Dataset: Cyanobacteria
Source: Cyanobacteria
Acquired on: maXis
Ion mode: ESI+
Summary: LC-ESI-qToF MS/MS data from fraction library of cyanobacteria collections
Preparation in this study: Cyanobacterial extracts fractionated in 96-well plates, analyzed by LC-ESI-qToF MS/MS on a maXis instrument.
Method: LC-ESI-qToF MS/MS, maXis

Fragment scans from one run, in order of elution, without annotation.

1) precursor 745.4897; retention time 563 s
121.107 128
184.074 279
200.958 104
209.056 104
226.952 184
244.920 104
276.207 95
280.040 110
362.929 138
442.311 119
442.868 95
474.924 108
563.465 121
564.475 130
570.463 102
581.471 115
708.991 102
709.988 106
728.529 145
729.538 117
742.586 186
745.483 999

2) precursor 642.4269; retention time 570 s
144.071 82
158.984 94
182.115 133
199.117 100
226.918 94
226.945 86
230.957 86
324.336 121
364.068 88
415.376 191
416.399 84
440.359 86
480.431 96
507.142 111
560.803 86
561.359 92
610.369 88
631.424 88
639.406 609
639.942 167
640.404 440
642.425 999

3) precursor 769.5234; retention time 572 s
133.094 26
184.070 40
226.952 113
242.931 25
362.930 31
368.239 28
396.228 29
430.915 26
498.900 96
499.007 32
500.366 28
576.464 27
594.466 37
636.481 102
654.490 78
655.490 50
701.181 26
751.505 34
765.528 31
766.482 30
766.567 29
769.517 999

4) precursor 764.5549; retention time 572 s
89.056 279
184.073 484
226.949 385
279.242 316
288.926 310
307.221 410
309.191 329
320.014 285
364.209 292
388.240 310
406.072 298
424.885 416
456.376 298
496.348 292
594.469 372
628.882 348
636.482 577
637.490 403
654.494 999
679.513 459
762.521 348
764.546 304

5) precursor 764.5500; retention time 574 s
119.087 575
120.986 462
134.048 462
183.895 424
184.070 867
259.958 443
300.156 434
331.175 547
376.750 547
389.292 500
428.338 424
430.910 434
463.166 434
466.302 434
524.825 481
539.276 424
594.455 726
618.488 519
636.489 726
654.490 999
710.343 452
762.002 575

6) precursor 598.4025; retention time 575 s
111.113 92
158.955 99
226.948 173
239.996 88
275.001 109
276.918 113
308.883 103
315.851 103
323.964 107
331.747 92
356.152 90
362.926 95
370.319 90
406.974 101
421.238 97
461.270 97
482.907 92
483.375 95
595.382 746
595.922 195
596.392 132
598.400 999

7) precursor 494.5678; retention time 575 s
123.119 56
128.145 60
165.084 72
193.200 55
216.084 56
226.951 108
242.289 63
288.918 136
345.947 67
355.177 58
356.908 55
378.704 58
404.765 60
409.737 67
419.292 56
425.127 56
451.821 60
463.281 63
464.284 92
490.997 59
492.307 60
494.566 999

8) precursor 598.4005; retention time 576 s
109.102 70
158.961 123
190.081 71
226.955 127
246.090 71
254.144 88
268.965 91
430.900 74
430.966 82
443.718 76
456.308 71
459.907 71
539.683 79
587.390 79
587.422 77
587.901 97
595.381 331
595.490 173
595.915 206
596.378 254
596.589 106
598.398 999

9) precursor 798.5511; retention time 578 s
123.033 53
158.962 94
184.072 82
226.954 95
397.351 57
413.108 53
460.941 60
477.300 62
608.487 87
624.517 185
625.526 77
632.474 62
660.801 119
668.544 58
709.541 147
710.534 72
755.369 56
764.504 54
781.505 132
782.544 64
796.537 62
798.544 999

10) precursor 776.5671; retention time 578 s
126.054 113
149.054 97
184.079 97
216.924 94
226.950 83
289.214 104
307.226 111
313.267 82
325.238 97
342.264 94
357.284 88
444.121 83
466.392 83
602.532 220
603.536 255
628.510 123
709.517 153
758.534 189
773.486 94
774.308 92
774.585 128
776.562 999

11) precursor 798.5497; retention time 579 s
134.999 56
184.072 150
226.951 85
318.236 59
392.283 53
430.919 82
483.896 62
525.833 58
528.909 56
624.529 53
660.796 67
691.526 82
708.514 62
709.092 54
709.539 150
725.525 54
725.562 70
737.531 66
755.566 78
763.502 99
794.530 57
798.544 999

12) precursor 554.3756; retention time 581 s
220.938 58
226.961 66
243.142 59
265.162 67
294.934 52
320.191 63
336.761 58
395.362 60
420.876 58
484.758 62
500.911 52
525.309 60
544.868 67
551.350 359
551.624 55
551.833 102
552.336 78
552.369 207
552.386 86
552.397 170
552.851 67
554.370 999

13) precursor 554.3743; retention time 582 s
188.107 54
189.105 52
199.128 46
232.131 52
352.122 52
393.259 53
402.302 52
417.235 49
420.888 47
442.264 64
509.985 61
519.004 50
519.816 48
542.409 45
543.878 75
551.354 206
551.723 46
551.832 47
551.886 111
552.356 126
552.808 52
554.369 999

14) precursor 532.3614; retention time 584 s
158.961 51
188.108 55
210.114 53
224.157 51
254.147 146
339.246 52
396.717 55
430.925 57
435.274 68
453.769 52
465.216 55
496.339 54
521.355 59
521.847 54
521.879 63
529.309 153
529.360 67
529.831 57
529.878 78
530.382 79
530.778 60
532.357 999

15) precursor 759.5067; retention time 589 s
160.967 94
184.069 89
200.955 92
226.951 98
256.019 101
283.263 118
292.798 89
344.264 85
369.293 110
478.160 92
550.491 101
551.893 87
576.521 92
583.468 143
608.860 92
610.708 96
659.587 89
713.928 89
757.049 154
757.500 89
757.909 87
759.500 999

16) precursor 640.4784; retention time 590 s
125.023 21
133.059 21
226.969 27
264.897 22
265.961 27
288.722 30
301.132 21
301.215 27
362.926 22
375.191 27
378.262 23
402.805 22
418.966 26
432.918 21
484.369 27
550.187 21
564.069 26
573.352 23
578.466 35
605.574 27
638.492 35
640.475 999

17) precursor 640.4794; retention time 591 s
183.235 27
226.948 32
305.208 22
331.197 20
344.226 20
345.196 20
402.790 23
404.185 18
444.864 21
474.144 21
516.728 19
517.144 24
531.352 18
566.454 19
573.829 23
576.407 27
603.974 24
622.461 28
637.405 33
637.576 24
638.401 18
640.475 999

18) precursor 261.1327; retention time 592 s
103.096 56
220.129 56
236.892 47
258.276 49
259.075 47
261.130 999

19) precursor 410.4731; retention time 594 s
123.984 94
129.985 66
137.130 88
208.110 67
209.105 78
220.935 67
226.957 76
241.200 90
277.909 78
279.917 76
282.082 67
282.259 78
298.932 76
304.182 75
329.239 78
371.223 81
375.063 84
389.731 67
389.770 84
407.190 85
408.352 73
410.471 999

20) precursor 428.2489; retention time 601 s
90.972 45
93.067 49
130.155 41
156.140 90
226.950 275
253.193 41
261.124 52
265.124 57
277.141 62
334.316 50
370.291 45
372.801 54
387.014 42
392.267 118
393.265 76
394.268 88
397.741 47
425.259 44
425.288 52
428.247 999

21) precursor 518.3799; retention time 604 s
132.990 257
151.148 245
214.813 300
221.151 386
226.975 288
238.070 245
249.070 417
256.006 337
285.186 257
305.129 999
361.192 650
362.198 595
417.250 294
418.255 313
449.138 276
451.199 282
451.383 417
452.373 417
452.404 300
461.257 251
473.317 662
474.317 423

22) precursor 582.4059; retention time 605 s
136.007 98
165.122 96
196.135 100
214.152 100
226.957 107
231.201 114
301.208 118
303.059 91
313.126 89
315.186 91
351.876 82
363.138 85
413.258 85
415.883 82
520.902 87
526.271 91
544.028 89
579.291 96
579.358 136
580.366 127
580.475 91
582.402 999

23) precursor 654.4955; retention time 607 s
107.970 34
150.005 34
158.956 34
200.955 34
226.951 59
249.061 40
254.093 31
364.927 32
380.138 32
386.250 34
414.257 34
441.302 35
467.277 38
497.434 33
507.158 36
593.477 45
634.503 37
651.251 32
651.489 35
652.477 49
652.847 33
654.491 999

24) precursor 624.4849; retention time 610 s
164.073 18
226.952 38
313.884 18
336.930 19
388.833 26
403.129 19
424.904 19
478.736 22
485.277 18
492.909 21
493.868 17
506.737 19
514.956 21
592.370 17
593.368 19
595.343 22
604.218 18
607.479 17
621.402 29
622.473 28
622.952 18
624.480 999

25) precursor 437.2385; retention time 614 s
135.078 108
172.120 88
184.886 214
193.097 98
216.936 118
253.877 83
279.181 87
297.125 88
299.125 92
320.860 81
332.150 126
347.792 112
371.154 151
372.167 96
388.831 94
391.970 85
415.774 118
433.983 83
434.291 90
434.477 94
435.297 81
437.235 999

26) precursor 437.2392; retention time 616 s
109.106 53
128.163 53
156.138 56
158.963 63
212.034 68
252.874 53
281.224 69
288.919 60
293.217 61
299.194 60
300.977 64
320.872 125
321.866 139
338.154 69
357.348 53
371.163 77
371.837 59
399.325 75
409.214 60
434.273 68
435.246 93
437.235 999

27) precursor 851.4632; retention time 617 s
184.073 63
226.957 159
247.196 59
313.014 68
314.279 119
365.167 69
430.907 93
481.330 69
556.212 63
583.254 413
584.254 201
584.317 87
587.460 82
588.464 99
597.207 63
813.492 108
814.475 104
829.447 65
830.486 84
847.476 63
848.501 68
851.459 999

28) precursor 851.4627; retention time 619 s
115.058 68
158.963 77
184.892 83
226.952 108
270.991 90
279.235 81
305.903 72
314.124 71
497.403 80
524.820 68
583.248 288
584.259 89
587.460 69
588.476 97
603.461 121
643.549 86
650.782 72
715.363 128
813.486 86
814.470 99
815.473 94
851.456 999

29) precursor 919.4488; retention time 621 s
169.887 109
226.949 202
306.900 126
362.933 133
371.177 106
430.914 183
441.307 116
507.149 113
565.975 210
582.846 111
596.338 111
603.567 109
659.459 128
687.999 104
783.790 106
789.984 259
799.936 104
817.794 109
851.462 999
852.461 289
853.445 153
919.443 210

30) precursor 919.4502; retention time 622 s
130.999 217
200.952 227
226.954 999
271.986 265
353.109 265
362.920 343
444.012 261
498.909 478
502.945 285
543.954 217
572.980 227
583.256 381
602.287 217
647.835 227
789.991 314
791.000 212
851.458 965
852.462 608
853.466 367
857.071 222
917.449 212
919.440 512

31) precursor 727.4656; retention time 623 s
220.950 100
226.954 217
254.877 93
429.274 102
456.837 110
476.378 91
486.346 105
524.836 128
559.384 87
592.814 144
599.823 82
657.355 89
659.255 135
660.807 100
665.458 107
685.442 93
713.533 100
724.491 110
724.566 125
725.419 110
725.536 82
727.463 999

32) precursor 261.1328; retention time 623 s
63.926 20
119.994 23
130.967 25
138.865 28
141.997 20
180.955 21
203.108 23
211.145 22
224.145 23
258.279 38
259.085 64
259.116 37
259.283 32
261.132 999

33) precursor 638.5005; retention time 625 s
158.021 43
158.965 78
172.034 44
197.970 40
200.952 41
226.950 102
231.096 38
238.906 42
243.934 43
249.156 38
261.137 53
283.304 38
329.280 38
336.929 43
353.247 43
362.932 39
430.915 153
569.310 48
605.569 40
631.449 44
634.719 47
638.494 999

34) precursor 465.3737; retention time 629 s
123.073 16
127.144 17
158.962 29
166.090 20
180.136 19
214.155 18
226.951 44
227.206 17
243.937 17
305.166 15
337.145 18
353.805 21
379.386 22
423.782 16
427.165 17
427.277 23
433.254 17
462.356 18
463.176 32
463.286 122
463.779 86
465.371 999

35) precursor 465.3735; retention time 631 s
159.976 49
175.107 54
226.952 70
309.863 57
337.298 60
362.927 51
407.211 58
443.404 75
463.181 58
463.277 197
463.348 59
463.431 57
463.768 200
465.369 999

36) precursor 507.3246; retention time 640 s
119.089 155
142.939 401
153.131 133
226.950 141
253.928 152
254.284 130
271.917 144
289.152 125
369.067 127
371.164 199
374.913 158
430.359 172
437.235 277
441.299 689
442.295 310
442.905 130
459.233 152
464.254 141
504.490 205
505.323 199
505.389 213
507.320 999

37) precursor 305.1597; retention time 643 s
171.116 70
238.909 183
241.955 71
287.182 67
303.100 55
303.150 36
305.156 999

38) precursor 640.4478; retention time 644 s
134.828 86
215.154 86
226.952 137
255.233 109
272.196 118
284.823 102
368.777 109
371.154 100
450.185 100
455.301 100
469.414 91
502.967 112
506.317 107
567.884 93
569.310 98
575.422 93
582.841 91
622.499 96
637.972 98
638.284 100
638.555 100
640.438 999

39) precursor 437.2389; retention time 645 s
141.126 57
173.080 61
174.988 53
184.889 98
214.250 50
232.128 61
252.886 46
315.094 51
320.863 44
366.967 51
371.154 97
434.250 72
434.750 55
435.215 82
437.235 999

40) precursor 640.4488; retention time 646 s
108.088 36
214.151 42
226.948 63
243.178 41
265.957 35
283.261 97
362.925 63
371.161 35
474.967 36
507.135 51
540.848 35
569.310 69
607.406 41
637.302 49
637.367 45
637.462 43
637.961 65
638.319 35
638.386 77
638.468 57
638.741 41
640.440 999

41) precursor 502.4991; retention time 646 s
119.080 73
128.957 75
158.958 77
175.011 96
184.891 81
185.887 86
226.953 90
227.089 77
230.171 90
232.077 90
283.173 92
296.094 75
320.861 163
321.896 75
333.111 100
367.780 86
388.854 150
438.260 79
456.329 75
459.967 86
500.514 290
502.493 999

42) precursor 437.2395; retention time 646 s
149.024 92
184.887 64
185.889 80
242.283 76
243.288 73
248.095 87
305.757 73
315.154 71
320.859 135
346.798 62
348.241 80
350.943 75
371.156 62
386.708 73
402.046 66
408.388 73
434.207 62
434.294 98
434.663 80
435.335 76
437.234 999

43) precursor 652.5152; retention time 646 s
158.966 75
173.078 69
219.214 77
226.950 214
235.135 85
254.880 93
294.941 75
314.169 69
319.231 67
339.168 72
351.241 85
379.930 91
385.289 93
446.821 70
453.896 73
456.341 72
601.461 88
605.392 80
607.882 77
610.510 83
650.510 104
652.510 999

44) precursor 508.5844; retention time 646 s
128.952 112
206.128 129
210.116 116
226.954 148
234.106 92
283.320 97
306.903 135
306.993 95
388.879 101
417.411 103
424.233 105
441.301 299
442.296 200
447.916 107
471.793 90
474.802 92
505.276 90
505.787 99
506.300 161
506.423 99
506.786 112
508.583 999

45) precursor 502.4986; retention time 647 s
158.961 45
184.888 45
210.128 40
216.930 43
226.951 145
232.990 37
250.883 37
252.872 32
265.960 59
284.961 35
320.860 52
387.240 31
388.846 51
391.817 32
437.234 79
455.322 44
457.270 33
466.823 34
467.806 33
500.359 53
500.519 131
502.495 999

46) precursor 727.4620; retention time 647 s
147.115 120
200.975 86
217.030 74
226.953 81
245.138 90
252.868 157
271.149 83
312.232 72
320.855 77
336.951 77
418.143 77
420.874 74
431.238 83
524.833 137
566.874 86
583.494 81
665.560 79
695.474 90
724.568 86
725.438 83
725.541 86
727.460 999

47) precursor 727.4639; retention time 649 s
132.097 96
145.068 94
184.891 85
197.962 79
213.145 90
226.956 135
228.958 92
417.362 81
456.880 103
524.815 94
537.281 83
558.852 90
592.813 103
626.452 85
635.034 94
640.422 90
685.445 122
695.452 88
723.458 81
724.501 150
725.760 98
727.462 999

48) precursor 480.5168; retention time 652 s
149.030 52
165.091 47
226.959 63
228.233 50
229.257 48
242.283 45
256.262 84
257.259 53
257.301 45
299.315 65
341.206 46
369.806 52
429.092 48
434.338 46
441.302 221
442.305 117
475.301 42
477.156 47
477.234 50
477.311 74
478.783 45
480.513 999

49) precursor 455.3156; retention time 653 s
144.097 19
148.119 22
159.979 20
184.900 23
198.963 25
211.206 19
252.869 24
252.892 39
255.972 21
275.114 27
315.077 24
315.158 20
320.860 49
384.723 23
385.179 28
386.180 22
408.473 23
438.935 19
453.212 33
453.274 65
453.776 19
455.312 999

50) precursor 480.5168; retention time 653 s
149.024 79
155.145 41
189.018 41
226.954 45
228.235 92
242.283 44
243.282 51
256.261 127
257.825 43
266.100 44
275.177 44
284.293 56
306.694 54
338.330 40
344.139 40
393.209 42
397.144 45
441.295 148
442.303 57
470.027 46
477.310 50
480.512 999

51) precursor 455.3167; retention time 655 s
73.898 22
160.045 22
167.141 19
202.227 22
216.924 20
231.090 19
254.281 19
289.084 22
315.169 18
318.862 18
329.859 19
352.732 18
361.999 23
388.845 23
408.784 20
417.949 19
419.260 18
420.253 22
453.215 33
453.301 36
453.787 22
455.315 999

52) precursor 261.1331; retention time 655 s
154.806 29
213.151 54
246.181 33
259.093 34
259.124 38
261.131 999

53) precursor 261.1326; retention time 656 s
119.124 28
127.989 49
162.098 42
187.124 36
259.079 42
259.113 40
259.144 32
261.131 999

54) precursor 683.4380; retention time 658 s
155.073 78
165.010 76
171.059 71
221.083 76
249.187 102
274.255 85
292.952 80
320.260 83
424.885 85
430.929 87
439.528 90
441.274 76
461.326 78
545.032 73
552.964 75
580.043 73
613.339 129
620.400 209
680.451 111
681.405 87
681.457 106
683.434 999

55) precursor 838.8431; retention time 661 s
122.094 99
129.985 99
158.961 173
164.925 91
226.952 999
362.918 208
430.916 188
440.279 97
499.903 95
566.887 279
570.839 97
595.362 106
634.869 180
636.422 344
639.452 106
673.259 106
702.873 210
705.412 151
728.697 99
771.487 136
776.481 95
797.693 91

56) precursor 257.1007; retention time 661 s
90.976 49
145.076 58
191.136 53
207.219 46
214.044 54
239.171 53
239.192 64
242.838 52
257.099 999

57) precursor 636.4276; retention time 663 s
158.963 275
226.950 303
247.199 68
265.951 57
265.977 96
306.203 58
309.166 57
362.924 229
396.209 155
398.884 58
430.914 205
433.954 58
438.226 117
438.264 58
522.602 55
537.254 61
556.860 57
569.311 58
603.333 62
633.467 319
634.465 289
636.422 999

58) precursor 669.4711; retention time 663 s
158.968 145
164.920 100
173.153 106
226.949 315
232.910 130
234.911 109
267.114 89
283.270 102
304.110 98
311.294 98
354.221 87
400.942 85
420.213 96
430.916 245
519.867 96
530.828 89
557.541 89
616.861 111
640.549 115
666.973 87
667.410 145
669.461 999

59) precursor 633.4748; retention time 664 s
122.094 86
156.987 83
158.965 266
205.986 75
226.952 423
275.116 69
307.220 75
337.230 70
360.874 73
362.925 561
363.943 70
396.208 146
430.913 301
438.226 66
479.305 101
498.820 88
498.908 117
503.342 69
569.311 97
593.289 86
631.434 83
633.467 999

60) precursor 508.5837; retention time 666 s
146.116 100
184.890 106
218.937 87
232.086 85
236.041 95
249.156 98
273.057 76
318.794 76
318.833 87
371.161 89
375.998 85
437.243 81
438.236 87
442.309 78
451.234 89
451.800 89
469.321 85
470.343 91
473.438 85
492.550 87
506.556 100
508.582 999
